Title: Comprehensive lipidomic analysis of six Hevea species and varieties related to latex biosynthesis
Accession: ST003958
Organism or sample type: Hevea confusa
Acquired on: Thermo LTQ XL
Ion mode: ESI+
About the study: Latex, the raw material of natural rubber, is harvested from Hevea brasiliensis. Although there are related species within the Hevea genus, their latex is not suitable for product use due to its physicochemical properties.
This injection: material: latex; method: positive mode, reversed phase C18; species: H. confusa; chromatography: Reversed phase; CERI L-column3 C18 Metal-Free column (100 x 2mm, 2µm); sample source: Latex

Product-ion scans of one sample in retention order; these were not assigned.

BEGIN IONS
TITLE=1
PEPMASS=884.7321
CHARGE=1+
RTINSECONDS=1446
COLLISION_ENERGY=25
121.013 15
121.028 100
172.014 18
213.053 80
346.247 16
397.377 22
603.129 17
637.768 16
697.182 28
873.080 17
END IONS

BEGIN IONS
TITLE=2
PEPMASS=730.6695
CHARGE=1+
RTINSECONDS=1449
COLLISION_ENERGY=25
152.024 78
262.133 89
334.961 95
448.401 93
612.146 96
671.730 86
708.497 100
END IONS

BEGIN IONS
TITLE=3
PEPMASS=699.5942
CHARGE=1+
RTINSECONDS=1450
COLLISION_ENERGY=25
105.000 47
121.028 60
147.047 69
155.162 22
165.056 28
212.131 21
337.169 20
426.034 22
429.304 47
699.594 100
END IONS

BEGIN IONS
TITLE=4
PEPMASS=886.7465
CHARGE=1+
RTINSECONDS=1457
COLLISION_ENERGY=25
147.955 75
162.090 85
369.274 85
389.306 100
636.920 74
784.549 99
END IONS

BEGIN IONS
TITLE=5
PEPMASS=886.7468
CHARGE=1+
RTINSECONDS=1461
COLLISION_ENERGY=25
123.933 70
161.022 82
213.055 96
225.235 72
325.763 81
403.948 93
592.828 86
797.614 100
END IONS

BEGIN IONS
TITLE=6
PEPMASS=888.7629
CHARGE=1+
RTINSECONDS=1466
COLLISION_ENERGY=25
218.967 47
348.293 49
397.379 100
417.739 47
454.417 48
545.551 46
599.484 64
641.117 46
846.772 45
888.767 81
END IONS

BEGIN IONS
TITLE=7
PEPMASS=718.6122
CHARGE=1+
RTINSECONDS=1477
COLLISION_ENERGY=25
123.024 10
145.058 9
356.701 10
455.051 8
586.145 9
699.182 11
718.610 100
END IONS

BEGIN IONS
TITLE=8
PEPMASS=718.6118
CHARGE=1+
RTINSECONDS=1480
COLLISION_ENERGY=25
132.095 9
172.893 10
441.409 9
519.156 11
540.481 12
550.024 10
568.886 9
718.612 100
END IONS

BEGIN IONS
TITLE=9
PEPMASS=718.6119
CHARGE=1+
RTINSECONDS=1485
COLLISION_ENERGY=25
103.911 9
112.087 10
149.043 9
227.087 11
248.300 9
256.969 12
416.704 9
718.612 100
END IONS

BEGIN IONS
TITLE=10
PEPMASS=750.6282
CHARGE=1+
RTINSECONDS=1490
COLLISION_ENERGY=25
107.006 8
149.131 9
151.075 28
177.163 11
189.090 9
191.107 18
218.108 8
218.935 8
693.995 9
750.626 100
END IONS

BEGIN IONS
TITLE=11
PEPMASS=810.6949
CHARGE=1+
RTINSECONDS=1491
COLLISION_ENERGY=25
101.866 20
194.173 22
210.149 20
227.952 20
409.658 18
445.745 18
504.533 19
524.697 19
624.075 19
810.689 100
END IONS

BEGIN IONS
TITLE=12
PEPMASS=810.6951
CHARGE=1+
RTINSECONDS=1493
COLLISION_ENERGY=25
109.871 19
277.719 19
397.812 20
417.155 19
428.982 19
443.490 24
678.345 20
791.214 30
800.219 19
810.694 100
END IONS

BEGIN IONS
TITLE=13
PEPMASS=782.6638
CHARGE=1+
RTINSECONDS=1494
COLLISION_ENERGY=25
153.089 59
205.122 100
277.177 69
294.351 58
377.274 60
426.748 57
618.443 60
639.553 53
689.973 56
END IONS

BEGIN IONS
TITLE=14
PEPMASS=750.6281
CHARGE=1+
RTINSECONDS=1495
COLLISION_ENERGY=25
125.857 9
203.792 9
221.221 9
227.076 12
286.946 10
490.977 9
492.941 12
595.825 10
689.447 10
750.628 100
END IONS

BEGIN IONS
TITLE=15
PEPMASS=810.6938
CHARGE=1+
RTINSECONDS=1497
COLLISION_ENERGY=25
102.007 16
121.841 18
123.116 18
214.003 17
337.662 16
641.835 17
783.347 20
791.227 24
810.695 100
END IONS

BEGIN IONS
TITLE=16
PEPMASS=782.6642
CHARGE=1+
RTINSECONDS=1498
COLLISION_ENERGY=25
109.972 81
157.002 94
181.843 74
281.072 79
292.723 80
361.268 83
514.126 89
554.363 73
591.349 83
767.890 100
END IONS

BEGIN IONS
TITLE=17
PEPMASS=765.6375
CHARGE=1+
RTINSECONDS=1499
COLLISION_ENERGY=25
103.097 77
104.893 78
168.945 87
205.197 93
350.259 85
415.331 100
421.450 83
511.422 82
661.461 86
END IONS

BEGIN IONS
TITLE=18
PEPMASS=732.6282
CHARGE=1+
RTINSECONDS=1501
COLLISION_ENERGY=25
112.945 62
131.987 62
181.105 55
255.313 67
318.088 71
336.055 58
386.959 60
550.420 64
626.861 66
732.622 100
END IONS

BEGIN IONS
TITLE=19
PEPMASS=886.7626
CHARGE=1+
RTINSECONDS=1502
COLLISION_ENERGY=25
109.101 100
123.116 65
135.116 50
149.132 91
161.132 52
163.147 62
203.178 49
416.020 49
461.429 45
885.252 76
END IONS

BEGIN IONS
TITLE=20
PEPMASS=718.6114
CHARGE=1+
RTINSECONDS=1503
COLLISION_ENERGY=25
105.042 74
252.026 80
263.847 72
337.217 83
447.414 78
534.676 91
563.967 88
592.287 79
598.050 81
699.207 100
END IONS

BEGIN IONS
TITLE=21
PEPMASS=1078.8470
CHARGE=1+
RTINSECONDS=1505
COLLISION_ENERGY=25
121.028 59
165.105 66
183.997 61
233.258 54
337.273 91
339.288 89
341.302 90
443.297 100
551.556 74
610.662 58
END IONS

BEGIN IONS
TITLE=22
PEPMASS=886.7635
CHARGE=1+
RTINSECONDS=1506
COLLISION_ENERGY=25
132.925 95
142.142 99
226.869 100
264.859 97
310.914 97
425.471 93
565.529 99
609.193 99
809.731 100
885.226 99
END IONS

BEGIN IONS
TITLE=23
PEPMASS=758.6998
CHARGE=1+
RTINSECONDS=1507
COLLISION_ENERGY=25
130.901 86
179.204 89
185.225 89
363.102 97
411.764 83
440.198 91
445.305 87
652.247 98
672.114 92
697.170 100
END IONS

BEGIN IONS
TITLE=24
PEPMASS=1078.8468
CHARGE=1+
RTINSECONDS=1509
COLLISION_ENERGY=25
121.028 54
339.285 62
341.307 100
363.068 49
601.440 45
605.554 50
605.980 37
954.230 42
1052.597 42
END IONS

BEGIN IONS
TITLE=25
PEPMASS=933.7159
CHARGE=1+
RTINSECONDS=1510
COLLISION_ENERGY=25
291.231 100
292.233 10
347.257 17
625.480 30
626.485 9
655.490 12
765.358 3
790.101 3
790.448 3
933.712 17
END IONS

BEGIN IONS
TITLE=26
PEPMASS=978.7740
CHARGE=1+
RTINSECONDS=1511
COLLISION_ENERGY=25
154.156 17
291.230 100
434.869 18
454.756 16
625.475 48
655.493 23
692.842 19
701.146 19
930.049 17
933.719 51
END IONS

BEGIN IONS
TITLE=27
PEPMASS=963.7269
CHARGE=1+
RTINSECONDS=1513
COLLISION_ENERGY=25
165.127 3
235.169 2
291.231 100
292.234 4
329.246 2
347.257 19
365.268 2
655.490 38
656.491 3
963.726 21
END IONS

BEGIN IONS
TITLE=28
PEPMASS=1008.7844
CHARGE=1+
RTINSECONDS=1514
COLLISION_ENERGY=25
213.754 3
221.774 3
274.989 3
291.231 100
347.257 18
470.516 2
483.800 3
589.558 3
655.490 49
963.723 47
END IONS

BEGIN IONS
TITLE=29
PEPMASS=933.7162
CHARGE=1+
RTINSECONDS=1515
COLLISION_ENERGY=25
165.125 5
291.231 100
292.232 8
347.258 16
431.485 4
548.224 4
625.478 34
626.480 5
655.486 13
933.711 14
END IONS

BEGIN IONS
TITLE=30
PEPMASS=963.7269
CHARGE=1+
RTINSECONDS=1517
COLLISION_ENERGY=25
107.080 1
165.127 3
235.168 2
291.231 100
329.246 2
347.257 17
365.266 2
655.490 39
673.499 1
963.725 23
END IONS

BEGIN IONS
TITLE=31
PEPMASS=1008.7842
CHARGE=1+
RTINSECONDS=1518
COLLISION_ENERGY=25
107.080 1
165.126 2
235.168 1
291.231 100
329.245 1
347.257 18
365.265 2
655.489 48
945.712 2
963.724 44
END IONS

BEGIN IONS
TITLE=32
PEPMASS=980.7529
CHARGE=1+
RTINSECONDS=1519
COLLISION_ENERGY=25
219.754 10
220.262 8
289.214 8
291.230 100
347.256 13
527.051 9
655.490 43
907.076 9
930.425 8
963.729 33
END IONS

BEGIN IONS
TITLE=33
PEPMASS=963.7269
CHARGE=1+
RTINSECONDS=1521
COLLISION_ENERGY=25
165.126 2
235.168 2
291.231 100
329.246 3
347.257 17
365.267 1
655.490 39
673.499 1
963.725 19
END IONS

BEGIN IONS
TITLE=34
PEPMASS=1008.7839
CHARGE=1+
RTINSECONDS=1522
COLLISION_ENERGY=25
107.081 3
165.126 1
291.231 100
329.246 3
329.976 1
347.257 17
365.268 2
628.312 1
655.490 48
963.725 46
END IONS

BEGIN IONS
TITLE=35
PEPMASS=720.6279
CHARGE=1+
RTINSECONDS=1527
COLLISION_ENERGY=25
113.907 12
134.852 11
206.950 14
296.345 16
347.119 15
704.877 14
720.626 100
END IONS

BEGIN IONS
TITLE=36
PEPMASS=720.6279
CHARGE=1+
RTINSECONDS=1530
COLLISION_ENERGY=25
102.042 10
120.988 14
242.219 11
286.740 10
291.235 17
326.108 11
346.420 11
361.950 10
368.918 11
720.626 100
END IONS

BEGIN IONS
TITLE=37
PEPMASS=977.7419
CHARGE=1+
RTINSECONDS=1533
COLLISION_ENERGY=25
291.231 100
292.234 9
305.246 76
306.251 6
347.257 11
361.272 9
655.490 14
669.506 30
670.510 5
977.741 81
END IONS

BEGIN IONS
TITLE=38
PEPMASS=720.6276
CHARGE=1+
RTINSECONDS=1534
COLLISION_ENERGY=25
108.890 27
110.057 27
120.052 27
135.032 26
135.991 29
188.897 26
291.237 33
456.177 26
472.991 26
720.630 100
END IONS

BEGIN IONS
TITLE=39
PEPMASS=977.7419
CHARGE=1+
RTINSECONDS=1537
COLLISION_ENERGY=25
291.231 100
292.234 9
305.247 79
306.251 7
347.257 12
361.272 7
655.491 12
669.506 30
670.510 6
977.741 81
END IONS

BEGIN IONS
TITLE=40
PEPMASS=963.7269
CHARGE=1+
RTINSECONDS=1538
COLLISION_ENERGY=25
165.128 2
291.231 100
292.234 7
329.241 2
340.323 3
347.256 14
655.490 35
656.490 5
961.823 2
963.725 19
END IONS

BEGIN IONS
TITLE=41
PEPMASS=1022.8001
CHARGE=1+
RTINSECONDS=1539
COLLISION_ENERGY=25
124.945 27
149.036 32
215.158 25
281.329 26
291.229 64
305.245 61
347.027 30
754.584 32
759.485 28
977.742 100
END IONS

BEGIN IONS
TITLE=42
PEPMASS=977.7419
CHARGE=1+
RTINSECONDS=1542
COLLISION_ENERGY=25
291.231 100
292.234 11
305.246 69
306.251 9
347.256 11
655.489 12
669.505 27
670.512 6
975.688 6
977.741 65
END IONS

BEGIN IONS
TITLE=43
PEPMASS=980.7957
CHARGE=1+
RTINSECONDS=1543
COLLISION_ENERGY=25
291.231 100
292.234 18
305.246 21
306.249 15
347.257 16
627.496 31
655.490 15
670.512 9
935.730 42
978.743 36
END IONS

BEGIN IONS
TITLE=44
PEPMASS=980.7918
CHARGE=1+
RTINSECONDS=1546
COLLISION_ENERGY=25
291.231 100
292.235 16
305.247 19
306.250 9
347.257 16
627.496 43
655.490 18
670.508 9
935.729 63
978.740 28
END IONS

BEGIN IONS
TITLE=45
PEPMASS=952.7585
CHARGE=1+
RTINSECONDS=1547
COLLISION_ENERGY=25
217.827 9
237.182 7
291.231 100
347.257 21
548.085 9
627.495 47
655.491 13
827.584 7
935.727 45
END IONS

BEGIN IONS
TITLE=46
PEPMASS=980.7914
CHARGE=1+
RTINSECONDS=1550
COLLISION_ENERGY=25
291.231 100
292.235 13
305.246 18
306.251 9
347.257 17
627.496 37
655.489 17
670.512 7
935.729 55
978.745 23
END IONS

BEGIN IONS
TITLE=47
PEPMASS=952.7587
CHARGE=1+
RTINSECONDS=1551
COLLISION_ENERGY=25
291.231 100
292.234 17
305.245 49
306.250 30
347.255 22
515.319 12
627.496 50
655.181 12
935.726 42
950.755 52
END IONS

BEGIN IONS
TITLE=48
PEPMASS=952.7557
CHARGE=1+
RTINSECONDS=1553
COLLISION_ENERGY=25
291.231 98
292.234 39
305.247 68
306.251 45
627.497 26
628.514 16
642.513 13
821.319 10
935.738 16
950.750 100
END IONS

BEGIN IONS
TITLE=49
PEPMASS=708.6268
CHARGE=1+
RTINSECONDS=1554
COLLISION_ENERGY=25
196.927 51
259.174 51
296.770 45
299.867 59
436.224 54
706.588 100
END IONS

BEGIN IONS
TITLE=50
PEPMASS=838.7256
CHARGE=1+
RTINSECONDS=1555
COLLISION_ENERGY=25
131.071 82
180.059 82
186.811 100
527.342 71
591.893 85
613.373 78
669.429 81
795.886 89
END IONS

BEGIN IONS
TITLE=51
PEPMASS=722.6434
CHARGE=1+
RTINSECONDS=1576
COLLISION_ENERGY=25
143.019 4
149.132 3
153.091 5
205.122 2
219.139 3
375.744 2
434.243 3
671.010 2
706.677 2
722.639 100
END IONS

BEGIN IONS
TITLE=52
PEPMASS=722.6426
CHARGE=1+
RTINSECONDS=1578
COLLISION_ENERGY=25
112.952 3
149.131 3
151.075 4
153.090 6
205.121 3
205.197 4
270.953 3
626.140 3
704.600 4
722.639 100
END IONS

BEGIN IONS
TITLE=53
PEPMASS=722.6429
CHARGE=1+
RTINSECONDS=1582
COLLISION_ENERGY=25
101.047 2
117.891 3
153.091 4
232.766 3
371.730 3
391.812 3
421.060 2
558.376 3
722.638 100
END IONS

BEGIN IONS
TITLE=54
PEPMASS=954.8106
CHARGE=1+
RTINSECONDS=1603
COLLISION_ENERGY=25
135.019 5
291.231 74
347.258 21
601.517 60
627.497 48
629.511 54
755.219 5
909.751 100
911.588 5
952.760 7
END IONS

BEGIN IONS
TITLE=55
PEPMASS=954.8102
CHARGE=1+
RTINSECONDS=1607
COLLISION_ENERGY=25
111.015 8
291.231 74
300.160 8
316.765 9
347.258 13
601.516 56
627.499 36
629.511 37
704.265 8
909.748 100
END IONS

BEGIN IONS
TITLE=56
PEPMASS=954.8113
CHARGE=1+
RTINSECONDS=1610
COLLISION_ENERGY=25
154.951 12
260.952 13
291.231 50
347.259 20
484.174 12
601.515 42
627.500 29
629.511 35
909.749 100
921.994 13
END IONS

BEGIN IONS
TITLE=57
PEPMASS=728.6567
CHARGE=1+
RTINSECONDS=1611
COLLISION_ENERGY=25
389.150 92
482.067 91
486.460 95
515.593 94
603.786 100
END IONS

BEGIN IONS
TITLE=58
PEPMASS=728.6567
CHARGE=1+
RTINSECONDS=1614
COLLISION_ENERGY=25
121.969 96
154.812 92
166.971 100
234.090 87
324.227 94
436.163 91
497.431 98
586.833 97
599.389 96
649.100 88
END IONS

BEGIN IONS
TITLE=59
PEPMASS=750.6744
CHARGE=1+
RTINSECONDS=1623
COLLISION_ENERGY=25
122.883 6
175.922 5
261.977 5
270.949 6
311.753 7
425.370 6
553.890 5
601.526 8
631.659 6
750.676 100
END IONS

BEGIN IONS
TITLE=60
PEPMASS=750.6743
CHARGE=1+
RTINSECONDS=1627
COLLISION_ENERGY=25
112.146 10
141.138 10
180.006 13
217.269 13
258.113 11
598.478 11
750.678 100
END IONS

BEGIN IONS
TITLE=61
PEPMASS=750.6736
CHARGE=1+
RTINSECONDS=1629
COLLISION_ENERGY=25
166.144 21
170.104 21
328.753 21
470.085 20
475.713 23
526.539 20
740.990 20
750.676 100
END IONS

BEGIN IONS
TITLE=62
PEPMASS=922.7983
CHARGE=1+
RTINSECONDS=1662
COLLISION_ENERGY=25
132.880 90
155.909 86
176.207 94
241.115 88
331.323 85
345.170 82
378.926 89
417.660 90
551.394 100
854.526 95
END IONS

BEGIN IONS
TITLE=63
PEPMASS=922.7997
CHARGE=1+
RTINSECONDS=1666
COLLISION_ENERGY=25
115.019 37
131.169 37
137.153 37
144.182 38
191.171 37
267.206 39
608.900 40
612.503 38
678.436 38
922.813 100
END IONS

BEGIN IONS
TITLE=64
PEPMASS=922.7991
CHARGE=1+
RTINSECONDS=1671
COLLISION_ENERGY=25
154.093 93
234.948 75
524.420 86
549.566 100
816.009 77
914.388 86
END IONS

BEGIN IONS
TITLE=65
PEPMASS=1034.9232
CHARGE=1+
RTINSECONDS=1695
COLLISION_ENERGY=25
121.101 81
123.118 62
153.090 100
163.146 51
284.213 51
415.320 60
514.080 56
612.446 51
721.067 57
977.600 63
END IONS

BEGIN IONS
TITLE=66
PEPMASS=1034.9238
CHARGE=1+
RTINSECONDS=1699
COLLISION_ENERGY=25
109.100 91
121.916 72
149.130 81
235.759 69
346.829 82
592.728 86
713.007 74
927.888 100
967.448 92
1000.946 71
END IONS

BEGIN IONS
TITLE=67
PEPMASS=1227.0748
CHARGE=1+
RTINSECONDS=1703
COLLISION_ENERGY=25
109.101 100
121.100 71
123.116 46
135.116 56
137.132 56
149.132 98
175.147 63
478.082 40
617.247 37
1129.905 55
END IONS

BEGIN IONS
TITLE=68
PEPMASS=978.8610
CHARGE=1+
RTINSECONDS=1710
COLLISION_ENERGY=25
121.100 86
248.720 98
307.309 79
329.942 82
373.896 78
498.057 80
510.320 81
786.374 86
878.700 100
928.953 98
END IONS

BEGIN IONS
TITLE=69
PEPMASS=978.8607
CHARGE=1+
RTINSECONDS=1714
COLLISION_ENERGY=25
213.055 100
302.089 92
308.314 79
317.757 86
345.382 84
488.670 84
534.868 82
662.725 89
942.837 91
977.251 87
END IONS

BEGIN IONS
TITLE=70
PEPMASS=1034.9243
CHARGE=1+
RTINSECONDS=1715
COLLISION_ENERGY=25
114.067 37
133.041 38
135.079 69
153.090 100
178.906 43
205.205 40
335.414 37
451.999 38
485.744 45
872.839 43
END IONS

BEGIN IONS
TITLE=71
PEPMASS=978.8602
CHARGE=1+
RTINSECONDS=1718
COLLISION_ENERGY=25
111.045 86
280.781 81
312.724 81
373.046 71
429.511 90
474.363 96
497.730 90
596.218 100
694.401 81
933.825 77
END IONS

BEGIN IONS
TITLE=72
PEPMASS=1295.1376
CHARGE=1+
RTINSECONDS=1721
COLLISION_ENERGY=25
107.086 51
109.101 76
123.116 59
135.116 70
161.132 57
269.259 59
300.995 53
539.535 53
1028.486 52
1129.916 100
END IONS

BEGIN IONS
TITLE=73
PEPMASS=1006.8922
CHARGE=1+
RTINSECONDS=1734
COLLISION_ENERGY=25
121.028 32
149.131 26
210.771 20
338.903 20
496.347 20
593.684 23
729.722 21
793.957 22
920.630 23
987.264 100
END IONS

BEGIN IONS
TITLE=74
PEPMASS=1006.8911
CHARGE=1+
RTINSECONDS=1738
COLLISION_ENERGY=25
121.028 24
125.159 18
243.923 18
331.142 18
382.207 21
384.996 18
593.133 22
776.367 18
987.267 100
988.273 39
END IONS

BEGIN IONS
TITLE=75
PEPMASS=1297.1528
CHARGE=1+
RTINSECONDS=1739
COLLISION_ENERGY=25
109.100 80
158.994 63
314.134 65
399.374 72
696.198 69
1048.271 81
1116.523 78
1129.881 100
1196.512 67
1216.339 71
END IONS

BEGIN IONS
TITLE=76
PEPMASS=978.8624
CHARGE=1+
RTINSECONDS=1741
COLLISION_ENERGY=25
109.101 75
135.115 76
137.132 44
149.132 71
151.076 45
153.090 100
163.148 47
191.179 49
361.271 55
401.301 98
END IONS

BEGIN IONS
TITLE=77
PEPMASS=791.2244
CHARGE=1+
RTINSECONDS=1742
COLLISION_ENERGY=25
121.028 100
122.031 7
197.059 7
213.054 36
671.216 5
673.641 5
697.185 10
698.191 5
789.206 25
791.225 70
END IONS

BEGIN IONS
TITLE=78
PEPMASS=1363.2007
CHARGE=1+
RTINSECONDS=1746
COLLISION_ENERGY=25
107.085 62
109.100 100
121.100 84
149.132 79
161.131 71
212.097 46
313.809 46
966.532 51
997.618 45
1129.881 83
END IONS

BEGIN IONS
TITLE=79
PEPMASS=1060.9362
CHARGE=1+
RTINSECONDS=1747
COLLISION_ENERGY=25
113.085 77
255.005 79
415.454 100
499.791 81
603.033 82
652.880 89
717.135 78
852.633 77
862.154 84
938.983 79
END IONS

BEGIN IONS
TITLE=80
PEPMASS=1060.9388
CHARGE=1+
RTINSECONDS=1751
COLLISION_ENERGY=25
114.102 93
131.043 92
257.838 100
269.238 84
296.352 89
304.711 91
310.347 82
384.234 89
420.344 92
632.811 87
END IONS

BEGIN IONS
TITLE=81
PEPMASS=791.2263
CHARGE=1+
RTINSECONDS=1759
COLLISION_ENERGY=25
121.028 100
134.972 5
213.054 41
214.059 6
409.107 6
591.611 6
688.944 5
697.183 13
789.208 18
791.224 77
END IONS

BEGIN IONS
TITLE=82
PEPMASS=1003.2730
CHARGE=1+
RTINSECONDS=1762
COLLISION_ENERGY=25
121.028 37
236.212 4
386.165 4
399.375 4
406.919 5
409.106 37
469.163 24
714.716 4
985.259 100
986.248 5
END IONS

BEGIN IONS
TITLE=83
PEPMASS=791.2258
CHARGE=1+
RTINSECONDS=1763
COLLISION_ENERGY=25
121.028 100
213.053 38
214.053 6
274.337 4
354.713 4
510.705 5
697.192 11
786.836 4
789.209 16
791.224 70
END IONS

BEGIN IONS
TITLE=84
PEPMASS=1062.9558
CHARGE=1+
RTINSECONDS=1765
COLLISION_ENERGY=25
105.047 80
117.134 79
261.279 79
281.828 81
366.817 77
393.952 100
460.321 90
602.127 79
616.907 90
1002.230 88
END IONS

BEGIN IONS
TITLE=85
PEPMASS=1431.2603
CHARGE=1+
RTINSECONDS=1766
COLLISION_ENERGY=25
155.139 62
224.784 68
262.034 78
291.194 69
328.145 69
584.434 71
922.712 68
944.972 68
1129.936 100
1252.667 74
END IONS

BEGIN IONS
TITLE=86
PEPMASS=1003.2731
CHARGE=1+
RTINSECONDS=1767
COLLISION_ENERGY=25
121.028 29
225.273 4
289.086 4
409.105 33
453.865 5
469.160 19
650.279 5
736.490 5
757.270 4
985.260 100
END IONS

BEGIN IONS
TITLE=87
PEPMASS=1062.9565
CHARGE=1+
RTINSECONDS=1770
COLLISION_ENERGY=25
205.898 84
282.307 100
541.208 100
595.751 95
647.227 85
778.693 80
889.541 80
944.911 94
983.885 83
1002.237 83
END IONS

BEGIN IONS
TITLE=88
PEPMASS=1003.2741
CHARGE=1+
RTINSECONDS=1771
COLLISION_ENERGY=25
121.028 36
155.936 4
286.811 4
400.680 4
409.106 40
440.073 5
469.162 19
568.743 4
985.258 100
986.267 7
END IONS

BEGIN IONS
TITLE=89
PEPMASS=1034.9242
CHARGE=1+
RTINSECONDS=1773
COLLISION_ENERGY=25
109.100 65
121.100 55
123.116 45
135.116 52
149.131 100
151.074 56
153.090 89
163.148 47
265.250 49
457.368 87
END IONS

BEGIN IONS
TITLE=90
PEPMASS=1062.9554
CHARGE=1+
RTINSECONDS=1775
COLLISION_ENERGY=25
121.895 90
230.911 100
238.979 86
281.214 76
298.703 84
394.888 75
500.505 85
879.413 86
END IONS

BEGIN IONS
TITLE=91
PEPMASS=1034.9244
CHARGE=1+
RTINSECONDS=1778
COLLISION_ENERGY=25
109.904 74
149.131 73
219.133 64
294.749 68
413.079 77
509.523 69
515.751 71
517.063 100
733.322 68
825.108 74
END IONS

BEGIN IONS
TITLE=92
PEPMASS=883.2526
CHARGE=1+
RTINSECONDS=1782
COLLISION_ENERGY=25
121.028 100
213.053 83
327.368 7
509.801 7
539.381 8
570.180 7
697.179 30
698.194 9
789.198 14
883.249 90
END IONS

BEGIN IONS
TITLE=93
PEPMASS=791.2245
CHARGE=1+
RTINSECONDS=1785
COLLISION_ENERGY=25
121.028 100
122.031 5
213.053 35
324.109 4
409.102 5
412.043 4
697.178 14
698.193 7
789.207 22
791.224 77
END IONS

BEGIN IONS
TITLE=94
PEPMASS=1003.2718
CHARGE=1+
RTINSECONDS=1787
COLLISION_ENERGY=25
121.028 35
156.125 5
188.071 4
409.105 54
469.159 12
614.260 5
799.369 4
887.850 4
985.260 100
986.275 5
END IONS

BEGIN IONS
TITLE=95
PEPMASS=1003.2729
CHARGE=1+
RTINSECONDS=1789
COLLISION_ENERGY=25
121.028 32
208.239 4
214.972 4
236.042 4
409.104 46
469.163 12
493.008 5
585.859 4
737.035 4
985.259 100
END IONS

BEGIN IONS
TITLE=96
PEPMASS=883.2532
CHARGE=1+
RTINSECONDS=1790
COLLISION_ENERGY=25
121.028 82
213.054 77
214.059 7
434.473 8
453.808 6
577.267 8
697.182 29
698.193 12
789.213 6
883.249 100
END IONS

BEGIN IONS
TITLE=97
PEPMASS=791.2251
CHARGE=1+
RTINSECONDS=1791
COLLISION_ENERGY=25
121.028 100
197.059 5
213.053 41
214.057 6
231.840 6
671.197 7
697.182 11
773.201 6
789.206 28
791.224 81
END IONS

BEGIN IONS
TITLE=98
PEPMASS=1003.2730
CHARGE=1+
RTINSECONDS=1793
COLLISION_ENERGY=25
121.028 40
409.105 59
410.109 11
459.458 4
469.165 13
470.169 6
585.454 5
663.665 4
985.258 100
986.263 68
END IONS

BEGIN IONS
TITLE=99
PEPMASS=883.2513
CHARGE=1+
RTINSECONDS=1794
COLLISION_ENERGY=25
121.028 100
213.054 92
214.056 9
359.359 7
408.053 7
697.182 34
698.185 11
789.209 8
865.994 7
883.250 97
END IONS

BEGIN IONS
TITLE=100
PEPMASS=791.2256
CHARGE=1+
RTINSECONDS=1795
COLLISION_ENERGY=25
121.028 100
181.048 5
213.054 36
395.199 4
409.104 7
671.208 6
697.180 18
698.177 5
789.209 20
791.224 78
END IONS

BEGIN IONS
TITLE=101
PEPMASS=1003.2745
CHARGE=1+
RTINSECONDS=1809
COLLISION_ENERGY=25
121.028 30
333.382 4
409.105 41
469.159 8
760.877 4
819.198 4
964.494 4
985.261 100
986.267 5
1001.269 5
END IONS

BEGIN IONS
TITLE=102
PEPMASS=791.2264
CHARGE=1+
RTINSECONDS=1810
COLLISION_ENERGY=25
121.028 100
213.054 33
245.840 5
507.743 5
686.494 4
697.186 8
698.163 7
746.011 5
789.206 15
791.223 87
END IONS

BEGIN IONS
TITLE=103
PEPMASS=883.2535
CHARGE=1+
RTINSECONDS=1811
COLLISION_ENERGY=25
121.028 100
213.054 85
214.061 8
216.092 7
394.200 7
530.613 7
697.182 29
698.178 16
789.210 9
883.250 92
END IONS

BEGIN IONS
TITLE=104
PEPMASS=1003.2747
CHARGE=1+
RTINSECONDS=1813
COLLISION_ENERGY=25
121.028 28
139.130 4
408.028 4
409.105 44
469.163 11
519.472 4
852.596 4
985.259 100
986.264 4
1001.282 4
END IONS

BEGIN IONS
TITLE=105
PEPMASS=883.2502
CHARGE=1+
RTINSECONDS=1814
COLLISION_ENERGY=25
108.111 7
121.028 94
195.814 7
213.054 86
214.057 8
473.284 7
544.191 7
697.177 34
789.213 9
883.252 100
END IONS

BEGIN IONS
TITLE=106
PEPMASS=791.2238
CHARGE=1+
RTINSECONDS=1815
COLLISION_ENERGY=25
121.028 100
213.054 43
409.104 8
477.395 6
482.044 5
564.447 5
697.182 13
753.931 5
789.207 23
791.224 84
END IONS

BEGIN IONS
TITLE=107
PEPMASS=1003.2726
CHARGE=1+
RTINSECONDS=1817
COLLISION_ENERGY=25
121.028 30
179.069 3
202.897 4
203.115 3
409.105 43
469.162 12
679.871 4
896.200 3
985.259 100
986.254 6
END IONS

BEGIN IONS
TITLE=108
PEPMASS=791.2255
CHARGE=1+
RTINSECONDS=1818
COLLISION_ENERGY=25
121.028 100
197.061 8
213.054 36
295.164 6
409.106 7
543.137 5
697.176 12
773.199 7
789.215 18
791.222 98
END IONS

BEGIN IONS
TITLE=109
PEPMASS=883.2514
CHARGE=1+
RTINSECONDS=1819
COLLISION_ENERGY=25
121.028 100
213.054 87
404.931 7
483.728 7
494.051 8
697.184 34
698.194 13
770.944 7
825.486 7
883.247 92
END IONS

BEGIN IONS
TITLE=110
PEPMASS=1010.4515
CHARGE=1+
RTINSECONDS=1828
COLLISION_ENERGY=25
101.095 100
130.878 77
156.060 67
201.223 73
257.038 64
281.130 71
341.133 69
424.276 77
526.046 69
791.859 72
END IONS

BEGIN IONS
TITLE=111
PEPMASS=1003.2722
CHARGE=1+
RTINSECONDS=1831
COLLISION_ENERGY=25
121.028 29
276.938 4
312.744 5
338.928 5
409.104 41
469.165 11
551.636 5
835.147 5
855.261 5
985.259 100
END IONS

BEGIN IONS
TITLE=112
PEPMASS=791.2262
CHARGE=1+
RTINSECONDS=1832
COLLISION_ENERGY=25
106.067 5
121.028 100
197.060 7
213.054 32
272.317 5
442.970 5
523.201 5
789.212 20
791.223 80
END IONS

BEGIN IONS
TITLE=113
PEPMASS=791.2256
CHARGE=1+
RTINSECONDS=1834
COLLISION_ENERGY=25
103.010 6
121.028 100
122.032 6
134.168 6
145.829 5
213.054 38
697.181 17
773.198 7
789.208 24
791.224 76
END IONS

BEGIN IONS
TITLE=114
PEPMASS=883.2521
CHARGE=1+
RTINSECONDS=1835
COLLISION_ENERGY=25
121.028 100
171.917 9
191.110 12
213.054 93
335.320 9
345.871 9
376.323 10
697.182 25
750.606 10
883.250 87
END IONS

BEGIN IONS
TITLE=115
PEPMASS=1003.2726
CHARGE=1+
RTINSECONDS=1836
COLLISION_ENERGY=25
121.028 40
122.938 6
132.994 6
201.197 7
225.812 7
396.316 6
409.105 52
469.162 12
859.490 6
985.261 100
END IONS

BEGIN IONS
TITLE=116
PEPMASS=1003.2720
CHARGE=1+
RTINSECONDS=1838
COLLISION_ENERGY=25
121.028 33
121.114 6
316.713 7
323.199 8
352.853 6
384.771 7
409.104 47
469.167 16
584.738 6
985.258 100
END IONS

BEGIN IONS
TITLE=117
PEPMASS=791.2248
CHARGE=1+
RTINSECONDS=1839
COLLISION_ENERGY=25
121.028 100
144.970 7
213.054 33
319.990 7
409.101 7
697.179 16
698.180 8
767.450 8
789.210 18
791.222 85
END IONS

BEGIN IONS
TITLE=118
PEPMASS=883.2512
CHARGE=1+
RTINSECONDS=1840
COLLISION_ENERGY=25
121.028 100
141.049 8
213.053 84
245.296 8
303.018 8
440.502 9
601.947 11
697.181 36
698.170 16
883.249 80
END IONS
